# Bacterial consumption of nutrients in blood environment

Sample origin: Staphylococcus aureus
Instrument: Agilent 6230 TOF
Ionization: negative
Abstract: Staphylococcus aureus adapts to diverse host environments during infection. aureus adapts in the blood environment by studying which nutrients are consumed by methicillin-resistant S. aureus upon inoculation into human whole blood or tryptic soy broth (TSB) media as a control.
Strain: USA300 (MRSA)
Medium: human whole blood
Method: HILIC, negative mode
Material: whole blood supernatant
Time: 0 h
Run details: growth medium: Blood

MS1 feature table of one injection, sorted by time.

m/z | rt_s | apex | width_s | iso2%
472.884 | 1134 | 7.9e3 | 12 | -
252.937 | 1134 | 6.8e3 | 17 | -
111.861 | 1135 | 1.3e4 | 18 | -
374.906 | 1136 | 7.7e3 | 24 | -
322.923 | 1136 | 7.5e3 | 35 | -
486.860 | 1137 | 6.8e3 | 12 | -
196.952 | 1139 | 1.2e4 | 17 | -
522.832 | 1139 | 8.0e3 | 109 | -
500.853 | 1139 | 6.4e3 | 48 | -
186.971 | 1140 | 8.1e3 | 64 | -
212.954 | 1141 | 1.1e4 | 7 | -
656.880 | 1141 | 1.0e4 | 243 | -
212.959 | 1142 | 1.1e4 | 9 | -
281.938 | 1142 | 8.8e3 | 44 | -
322.919 | 1142 | 7.3e3 | 10 | -
452.861 | 1142 | 6.7e3 | 13 | -
530.822 | 1142 | 6.2e3 | 9 | -
454.860 | 1144 | 6.6e3 | 16 | -
550.852 | 1144 | 6.4e3 | 5 | -
258.918 | 1145 | 9.5e3 | 9 | -
440.880 | 1146 | 9.2e3 | 186 | -
446.875 | 1146 | 7.3e3 | 9 | -
506.866 | 1146 | 7.1e3 | 37 | -
211.957 | 1147 | 8.2e3 | 7 | -
240.931 | 1148 | 9.7e3 | 29 | -
156.962 | 1149 | 9.6e3 | 314 | -
308.922 | 1151 | 8.5e3 | 52 | -
530.829 | 1151 | 6.5e3 | 40 | -
482.864 | 1152 | 6.5e3 | 15 | -
235.033 | 1153 | 7.5e3 | 43 | -
312.905 | 1153 | 7.2e3 | 18 | -
205.960 | 1155 | 7.8e3 | 20 | -
352.913 | 1155 | 6.5e3 | 18 | -
522.836 | 1156 | 7.5e3 | 12 | -
566.856 | 1156 | 6.9e3 | 21 | -
374.906 | 1156 | 6.4e3 | 9 | -
472.887 | 1157 | 9.0e3 | 33 | -
236.949 | 1157 | 6.9e3 | 19 | -
116.927 | 1157 | 6.4e3 | 17 | -
258.921 | 1158 | 8.4e3 | 8 | -
111.856 | 1159 | 1.2e4 | 13 | -
1038.002 | 1159 | 1.1e4 | 51 | -
284.941 | 1160 | 6.6e3 | 8 | -
211.958 | 1161 | 9.2e3 | 7 | -
258.920 | 1162 | 8.1e3 | 27 | -
294.946 | 1162 | 7.7e3 | 7 | -
550.854 | 1163 | 6.7e3 | 10 | -
484.874 | 1163 | 6.7e3 | 17 | -
498.840 | 1163 | 6.5e3 | 14 | -
175.967 | 1164 | 6.7e3 | 14 | -
209.955 | 1165 | 1.8e4 | 31 | -
90.132 | 1165 | 1.6e4 | 33 | -
438.880 | 1165 | 9.9e3 | 102 | -
196.951 | 1166 | 1.0e4 | 13 | -
374.902 | 1166 | 6.3e3 | 6 | -
362.888 | 1167 | 1.3e4 | 12 | -
448.860 | 1167 | 6.5e3 | 58 | -
274.947 | 1169 | 1.3e4 | 58 | -
360.887 | 1169 | 7.1e3 | 13 | -
352.908 | 1169 | 6.8e3 | 12 | -
446.883 | 1170 | 7.1e3 | 16 | -
424.895 | 1170 | 6.7e3 | 8 | -
452.855 | 1170 | 6.5e3 | 25 | -
312.909 | 1171 | 8.0e3 | 31 | -
346.907 | 1172 | 1.1e4 | 124 | -
150.946 | 1173 | 6.9e3 | 278 | -
252.932 | 1173 | 6.7e3 | 8 | -
122.975 | 1173 | 6.3e3 | 49 | -
407.900 | 1173 | 6.2e3 | 104 | -
290.931 | 1174 | 7.9e3 | 8 | -
460.869 | 1174 | 7.5e3 | 96 | -
352.919 | 1175 | 6.5e3 | 14 | -
522.833 | 1177 | 8.2e3 | 106 | -
211.956 | 1177 | 7.9e3 | 6 | -
490.863 | 1177 | 6.4e3 | 12 | -
532.832 | 1178 | 7.1e3 | 132 | -
276.924 | 1180 | 7.8e3 | 38 | -
322.921 | 1180 | 7.3e3 | 15 | -
290.937 | 1181 | 1.0e4 | 12 | -
358.986 | 1181 | 6.6e3 | 15 | -
209.958 | 1182 | 1.8e4 | 11 | -
528.840 | 1182 | 6.5e3 | 136 | -
155.004 | 1183 | 3.4e4 | 13 | -
374.907 | 1183 | 7.0e3 | 20 | -
236.948 | 1184 | 7.1e3 | 35 | -
530.832 | 1185 | 6.3e3 | 4 | -
524.825 | 1186 | 6.6e3 | 13 | -
582.835 | 1186 | 6.5e3 | 32 | -
352.908 | 1187 | 6.5e3 | 7 | -
90.127 | 1190 | 1.7e4 | 9 | -
524.833 | 1190 | 6.6e3 | 21 | -
290.938 | 1191 | 9.8e3 | 9 | -
454.855 | 1191 | 6.9e3 | 26 | -
374.903 | 1191 | 6.6e3 | 9 | -
252.936 | 1191 | 6.5e3 | 12 | -
498.840 | 1193 | 6.8e3 | 17 | -
338.901 | 1194 | 7.0e3 | 64 | -
90.133 | 1195 | 1.6e4 | 6 | -
211.958 | 1195 | 8.9e3 | 18 | -
358.987 | 1195 | 6.5e3 | 91 | -
209.958 | 1196 | 1.8e4 | 6 | -
240.932 | 1197 | 1.0e4 | 52 | -
175.964 | 1197 | 7.5e3 | 32 | -
360.885 | 1197 | 7.2e3 | 16 | -
258.920 | 1198 | 8.7e3 | 13 | -
506.867 | 1198 | 7.4e3 | 43 | -
522.838 | 1198 | 7.2e3 | 9 | -
338.904 | 1200 | 6.8e3 | 16 | -
374.905 | 1200 | 6.7e3 | 27 | -
268.967 | 1200 | 6.5e3 | 13 | -
550.859 | 1201 | 8.2e3 | 108 | -
258.923 | 1201 | 7.0e3 | 13 | -
284.939 | 1202 | 6.5e3 | 9 | -
362.933 | 1203 | 9.2e3 | 115 | -
482.861 | 1203 | 6.8e3 | 49 | -
398.903 | 1204 | 7.8e3 | 70 | -
312.907 | 1205 | 7.5e3 | 29 | -
486.869 | 1205 | 6.8e3 | 41 | -
508.857 | 1205 | 6.5e3 | 26 | -
90.131 | 1208 | 1.7e4 | 9 | -
206.959 | 1208 | 7.8e3 | 106 | -
530.827 | 1208 | 6.6e3 | 35 | -
212.957 | 1210 | 1.2e4 | 24 | -
175.966 | 1210 | 7.0e3 | 11 | -
196.952 | 1211 | 1.0e4 | 11 | -
352.918 | 1211 | 7.4e3 | 11 | -
322.920 | 1211 | 7.3e3 | 28 | -
528.843 | 1211 | 6.7e3 | 51 | -
209.955 | 1212 | 1.7e4 | 12 | -
474.869 | 1212 | 6.4e3 | 13 | -
252.938 | 1213 | 7.0e3 | 6 | -
283.002 | 1213 | 6.2e3 | 32 | -
346.908 | 1214 | 1.1e4 | 64 | -
186.972 | 1214 | 9.3e3 | 216 | -
456.868 | 1214 | 6.2e3 | 79 | -
351.928 | 1215 | 7.3e3 | 203 | -
544.836 | 1215 | 6.4e3 | 11 | -
274.949 | 1216 | 1.3e4 | 26 | -
290.937 | 1217 | 1.1e4 | 30 | -
466.871 | 1217 | 8.1e3 | 69 | -
294.892 | 1217 | 7.8e3 | 8 | -
352.911 | 1217 | 7.5e3 | 27 | -
284.941 | 1217 | 6.8e3 | 11 | -
424.890 | 1217 | 6.4e3 | 65 | -
274.945 | 1218 | 1.1e4 | 12 | -
1038.003 | 1218 | 1.0e4 | 14 | -
959.997 | 1218 | 7.5e3 | 222 | -
446.874 | 1218 | 6.7e3 | 16 | -
252.935 | 1219 | 6.4e3 | 13 | -
474.874 | 1219 | 6.4e3 | 30 | -
209.958 | 1220 | 1.7e4 | 13 | -
354.925 | 1220 | 8.4e3 | 25 | -
90.131 | 1221 | 1.6e4 | 7 | -
234.918 | 1221 | 6.9e3 | 9 | -
128.970 | 1222 | 1.3e4 | 11 | -
258.919 | 1222 | 7.7e3 | 16 | -
454.853 | 1222 | 7.0e3 | 20 | -
211.957 | 1224 | 9.2e3 | 18 | -
482.863 | 1224 | 6.2e3 | 6 | -
111.856 | 1226 | 1.3e4 | 15 | -
160.974 | 1226 | 1.1e4 | 134 | -
514.860 | 1226 | 6.5e3 | 10 | -
566.849 | 1228 | 6.8e3 | 32 | -
284.945 | 1228 | 6.5e3 | 14 | -
362.881 | 1229 | 1.6e4 | 141 | -
273.951 | 1229 | 1.5e4 | 410 | -
414.886 | 1229 | 9.6e3 | 116 | -
352.916 | 1230 | 7.1e3 | 7 | -
360.882 | 1230 | 6.8e3 | 20 | -
338.899 | 1231 | 6.6e3 | 20 | -
506.868 | 1232 | 7.5e3 | 26 | -
236.946 | 1232 | 6.7e3 | 9 | -
256.951 | 1233 | 2.7e4 | 69 | -
236.949 | 1233 | 6.6e3 | 37 | -
1038.004 | 1234 | 7.6e3 | 14 | -
111.861 | 1235 | 1.2e4 | 11 | -
294.893 | 1235 | 7.9e3 | 27 | -
294.947 | 1235 | 7.9e3 | 26 | -
508.852 | 1235 | 6.1e3 | 48 | -
209.953 | 1236 | 1.7e4 | 11 | -
128.972 | 1236 | 1.5e4 | 105 | -
262.927 | 1236 | 8.8e3 | 14 | -
258.918 | 1236 | 7.2e3 | 10 | -
398.900 | 1236 | 7.1e3 | 13 | -
462.851 | 1236 | 6.8e3 | 81 | -
155.006 | 1237 | 3.7e4 | 54 | -
90.133 | 1237 | 1.6e4 | 25 | -
274.947 | 1237 | 1.3e4 | 41 | -
196.954 | 1237 | 1.1e4 | 11 | -
190.934 | 1238 | 6.2e3 | 20 | -
322.924 | 1239 | 7.1e3 | 22 | -
338.899 | 1239 | 6.3e3 | 9 | -
500.855 | 1244 | 7.3e3 | 69 | -
111.863 | 1247 | 1.3e4 | 7 | -
352.911 | 1248 | 7.0e3 | 32 | -
116.927 | 1248 | 6.2e3 | 10 | -
566.856 | 1249 | 8.0e3 | 105 | -
486.866 | 1249 | 7.1e3 | 29 | -
252.936 | 1249 | 6.4e3 | 18 | -
1037.998 | 1250 | 9.3e3 | 20 | -
196.949 | 1252 | 1.1e4 | 20 | -
262.929 | 1252 | 9.3e3 | 12 | -
352.915 | 1252 | 7.5e3 | 9 | -
211.955 | 1253 | 9.3e3 | 30 | -
462.853 | 1254 | 6.5e3 | 52 | -
438.883 | 1255 | 1.0e4 | 7 | -
290.938 | 1255 | 1.0e4 | 9 | -
312.907 | 1256 | 8.6e3 | 54 | -
322.922 | 1256 | 7.5e3 | 92 | -
122.974 | 1256 | 6.5e3 | 63 | -
212.958 | 1258 | 1.4e4 | 5 | -
221.956 | 1258 | 6.4e3 | 157 | -
360.881 | 1258 | 6.3e3 | 8 | -
196.953 | 1259 | 1.1e4 | 12 | -
454.857 | 1259 | 6.8e3 | 33 | -
474.875 | 1260 | 6.5e3 | 19 | -
506.865 | 1261 | 7.9e3 | 26 | -
155.006 | 1262 | 3.5e4 | 65 | -
530.828 | 1262 | 6.2e3 | 29 | -
90.129 | 1263 | 1.6e4 | 10 | -
466.876 | 1263 | 7.9e3 | 18 | -
544.835 | 1263 | 6.4e3 | 43 | -
524.830 | 1263 | 6.3e3 | 51 | -
484.872 | 1265 | 7.8e3 | 120 | -
354.921 | 1266 | 8.1e3 | 13 | -
240.933 | 1267 | 1.1e4 | 145 | -
262.930 | 1267 | 9.7e3 | 7 | -
460.864 | 1267 | 7.4e3 | 16 | -
100.968 | 1267 | 7.1e3 | 53 | -
466.871 | 1267 | 6.6e3 | 10 | -
236.946 | 1267 | 6.3e3 | 6 | -
424.884 | 1267 | 6.2e3 | 13 | -
356.914 | 1268 | 1.0e4 | 127 | -
398.905 | 1268 | 8.1e3 | 49 | -
274.949 | 1270 | 1.3e4 | 7 | -
522.838 | 1270 | 8.9e3 | 19 | -
231.954 | 1270 | 6.7e3 | 92 | -
490.861 | 1271 | 6.2e3 | 6 | -
111.861 | 1273 | 1.3e4 | 16 | -
1021.649 | 1273 | 1.1e4 | 9 | -
289.941 | 1273 | 9.3e3 | 86 | -
190.931 | 1273 | 6.8e3 | 31 | -
550.855 | 1273 | 6.8e3 | 21 | -
446.882 | 1273 | 6.7e3 | 38 | -
206.958 | 1273 | 6.6e3 | 41 | -
470.870 | 1273 | 6.3e3 | 17 | -
474.866 | 1273 | 6.2e3 | 26 | -
1037.984 | 1275 | 7.8e3 | 8 | -
508.855 | 1275 | 6.3e3 | 12 | -
111.867 | 1276 | 1.2e4 | 7 | -
358.987 | 1276 | 7.1e3 | 98 | -
530.823 | 1278 | 6.3e3 | 5 | -
362.881 | 1279 | 1.5e4 | 41 | -
258.918 | 1279 | 8.8e3 | 6 | -
528.841 | 1279 | 7.2e3 | 29 | -
128.973 | 1280 | 1.4e4 | 44 | -
460.863 | 1280 | 7.1e3 | 13 | -
294.893 | 1281 | 8.0e3 | 14 | -
338.897 | 1281 | 6.6e3 | 20 | -
424.892 | 1282 | 7.1e3 | 13 | -
231.956 | 1283 | 6.3e3 | 22 | -
274.948 | 1284 | 1.3e4 | 24 | -
262.929 | 1284 | 9.1e3 | 21 | -
294.948 | 1284 | 7.9e3 | 18 | -
252.940 | 1284 | 6.6e3 | 7 | -
116.955 | 1284 | 6.6e3 | 26 | -
306.924 | 1285 | 1.0e4 | 109 | -
175.965 | 1285 | 8.5e3 | 84 | -
290.936 | 1286 | 1.2e4 | 51 | -
196.951 | 1286 | 1.2e4 | 23 | -
472.888 | 1286 | 1.0e4 | 172 | -
522.830 | 1286 | 7.2e3 | 20 | -
258.922 | 1288 | 7.2e3 | 21 | -
374.904 | 1288 | 6.8e3 | 74 | -
338.902 | 1289 | 7.3e3 | 14 | -
289.942 | 1290 | 9.5e3 | 74 | -
1038.006 | 1290 | 9.1e3 | 12 | -
454.861 | 1290 | 6.7e3 | 11 | -
90.134 | 1292 | 1.7e4 | 10 | -
452.858 | 1292 | 7.1e3 | 105 | -
352.916 | 1293 | 7.9e3 | 43 | -
236.947 | 1293 | 7.8e3 | 22 | -
490.870 | 1293 | 7.3e3 | 34 | -
312.908 | 1294 | 7.9e3 | 45 | -
252.938 | 1294 | 7.1e3 | 12 | -
460.870 | 1295 | 7.7e3 | 31 | -
500.855 | 1295 | 7.1e3 | 18 | -
530.826 | 1295 | 6.8e3 | 46 | -
456.870 | 1295 | 6.7e3 | 6 | -
294.893 | 1296 | 7.6e3 | 26 | -
342.993 | 1296 | 6.2e3 | 55 | -
474.871 | 1296 | 6.2e3 | 32 | -
360.882 | 1297 | 6.4e3 | 15 | -
354.924 | 1298 | 8.2e3 | 13 | -
206.955 | 1298 | 6.3e3 | 16 | -
258.921 | 1299 | 8.0e3 | 52 | -
90.128 | 1300 | 1.7e4 | 11 | -
550.860 | 1300 | 7.9e3 | 67 | -
209.956 | 1301 | 1.8e4 | 43 | -
362.888 | 1301 | 1.5e4 | 10 | -
466.873 | 1301 | 7.9e3 | 89 | -
1038.000 | 1302 | 9.3e3 | 8 | -
470.863 | 1302 | 6.8e3 | 37 | -
290.939 | 1303 | 1.1e4 | 25 | -
211.959 | 1303 | 9.0e3 | 13 | -
190.931 | 1303 | 6.7e3 | 11 | -
470.866 | 1305 | 7.1e3 | 89 | -
111.861 | 1306 | 1.3e4 | 14 | -
506.867 | 1307 | 8.2e3 | 25 | -
446.882 | 1309 | 6.9e3 | 7 | -
362.887 | 1311 | 1.4e4 | 14 | -
211.957 | 1313 | 8.9e3 | 7 | -
360.886 | 1313 | 6.9e3 | 7 | -
354.917 | 1314 | 6.6e3 | 8 | -
290.934 | 1315 | 1.1e4 | 28 | -
258.924 | 1318 | 7.2e3 | 11 | -
234.919 | 1318 | 7.2e3 | 6 | -
414.887 | 1319 | 9.5e3 | 122 | -
205.960 | 1319 | 7.5e3 | 191 | -
522.831 | 1322 | 8.1e3 | 36 | -
352.917 | 1323 | 8.0e3 | 18 | -
294.893 | 1323 | 7.3e3 | 7 | -
446.878 | 1323 | 7.0e3 | 36 | -
360.890 | 1323 | 6.7e3 | 12 | -
116.951 | 1323 | 6.3e3 | 5 | -
175.965 | 1324 | 8.3e3 | 37 | -
1038.013 | 1324 | 8.2e3 | 9 | -
506.866 | 1324 | 7.7e3 | 34 | -
354.925 | 1325 | 8.7e3 | 20 | -
444.890 | 1325 | 8.5e3 | 22 | -
528.841 | 1326 | 6.8e3 | 49 | -
407.900 | 1326 | 6.3e3 | 65 | -
211.959 | 1328 | 9.8e3 | 10 | -
338.898 | 1328 | 6.3e3 | 13 | -
212.958 | 1329 | 1.3e4 | 77 | -
284.947 | 1330 | 6.3e3 | 8 | -
468.864 | 1331 | 6.8e3 | 118 | -
524.831 | 1331 | 6.4e3 | 77 | -
155.006 | 1332 | 3.6e4 | 29 | -
111.864 | 1334 | 1.4e4 | 13 | -
312.906 | 1334 | 7.6e3 | 30 | -
486.866 | 1335 | 8.6e3 | 133 | -
454.856 | 1335 | 6.4e3 | 38 | -
544.836 | 1337 | 7.2e3 | 110 | -
430.869 | 1339 | 1.3e4 | 383 | -
444.887 | 1339 | 7.4e3 | 22 | -
252.934 | 1339 | 6.2e3 | 16 | -
155.008 | 1340 | 2.9e4 | 8 | -
440.880 | 1340 | 9.4e3 | 74 | -
312.909 | 1340 | 6.9e3 | 10 | -
206.960 | 1342 | 6.2e3 | 13 | -
362.932 | 1343 | 8.1e3 | 11 | -
464.847 | 1343 | 7.1e3 | 66 | -
318.928 | 1343 | 6.3e3 | 33 | -
482.867 | 1344 | 7.0e3 | 9 | -
196.949 | 1345 | 1.1e4 | 16 | -
528.843 | 1345 | 6.6e3 | 20 | -
111.862 | 1346 | 1.2e4 | 7 | -
489.886 | 1346 | 6.8e3 | 159 | -
374.906 | 1347 | 7.0e3 | 50 | -
484.873 | 1348 | 6.9e3 | 65 | -
195.937 | 1348 | 6.4e3 | 23 | -
211.957 | 1350 | 9.6e3 | 15 | -
362.933 | 1350 | 8.6e3 | 5 | -
424.893 | 1351 | 7.2e3 | 28 | -
196.949 | 1353 | 1.0e4 | 14 | -
522.833 | 1353 | 8.2e3 | 30 | -
582.847 | 1353 | 6.2e3 | 6 | -
256.952 | 1354 | 2.5e4 | 14 | -
250.966 | 1354 | 8.8e3 | 12 | -
354.923 | 1354 | 8.3e3 | 40 | -
362.882 | 1355 | 1.6e4 | 43 | -
312.907 | 1355 | 8.8e3 | 71 | -
351.930 | 1356 | 6.5e3 | 22 | -
209.956 | 1357 | 1.8e4 | 15 | -
460.868 | 1357 | 7.7e3 | 115 | -
500.855 | 1357 | 7.4e3 | 65 | -
90.132 | 1358 | 1.6e4 | 7 | -
221.956 | 1358 | 6.6e3 | 95 | -
211.963 | 1359 | 9.3e3 | 7 | -
175.968 | 1360 | 7.5e3 | 12 | -
284.944 | 1360 | 7.2e3 | 16 | -
566.848 | 1360 | 6.9e3 | 12 | -
128.976 | 1361 | 1.2e4 | 15 | -
289.939 | 1361 | 1.0e4 | 23 | -
452.857 | 1361 | 7.9e3 | 40 | -
252.936 | 1361 | 6.8e3 | 26 | -
351.926 | 1361 | 6.2e3 | 13 | -
294.893 | 1362 | 7.8e3 | 34 | -
352.912 | 1362 | 7.3e3 | 32 | -
498.836 | 1362 | 6.5e3 | 11 | -
322.921 | 1363 | 8.5e3 | 48 | -
290.936 | 1364 | 1.1e4 | 42 | -
443.894 | 1364 | 6.3e3 | 12 | -
196.952 | 1366 | 1.0e4 | 5 | -
528.841 | 1366 | 6.2e3 | 34 | -
436.876 | 1367 | 8.0e3 | 279 | -
398.905 | 1367 | 6.2e3 | 7 | -
550.859 | 1369 | 8.1e3 | 28 | -
338.900 | 1369 | 6.9e3 | 39 | -
